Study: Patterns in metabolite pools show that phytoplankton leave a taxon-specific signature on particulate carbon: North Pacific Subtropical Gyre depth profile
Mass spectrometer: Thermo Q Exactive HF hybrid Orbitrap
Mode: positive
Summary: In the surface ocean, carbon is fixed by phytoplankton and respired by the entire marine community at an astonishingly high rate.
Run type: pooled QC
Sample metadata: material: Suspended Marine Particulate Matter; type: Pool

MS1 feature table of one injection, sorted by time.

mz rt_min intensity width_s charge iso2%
106.050 2.96 7.5e4 151 - -
124.040 2.96 7.4e4 6 - -
109.029 2.96 6.9e4 19 - -
231.116 2.96 6.9e4 1 - -
155.107 2.96 5.5e4 165 - -
128.071 2.96 5.4e4 10 - -
153.091 2.96 5.3e4 162 - -
139.076 2.96 5.2e4 153 - -
157.086 2.96 4.6e4 19 - -
111.081 2.96 4.4e4 12 - -
125.060 2.96 4.2e4 6 - -
169.123 2.96 4.2e4 48 - -
143.070 2.96 4.1e4 2 - -
112.040 2.96 3.9e4 145 - -
259.148 2.96 3.9e4 15 - -
155.070 2.96 3.8e4 9 - -
145.050 2.96 3.8e4 5 - -
171.101 2.96 3.7e4 3 - -
97.029 2.96 3.1e4 2 - -
113.035 2.96 2.9e4 32 - -
138.055 2.96 2.6e4 24 - -
144.066 2.96 2.5e4 32 - -
133.086 2.96 2.4e4 21 - -
113.097 2.96 2.4e4 15 - -
134.064 2.96 2.1e4 5 - -
181.086 2.96 2.0e4 14 - -
185.117 2.96 2.0e4 9 - -
173.081 2.96 1.9e4 21 - -
273.127 2.96 1.8e4 6 - -
149.082 2.96 1.7e4 12 - -
276.135 2.96 1.7e4 4 - -
339.165 2.97 3.6e4 8 - -
249.133 2.97 3.0e5 4 1 -
294.191 2.97 2.9e5 4 1 -
266.160 2.97 1.1e5 4 - -
214.064 2.98 4.7e4 8 - -
133.097 2.99 1.8e5 164 - -
130.134 2.99 8.7e4 187 - -
176.103 2.99 3.8e4 135 - -
96.081 2.99 1.1e5 179 - -
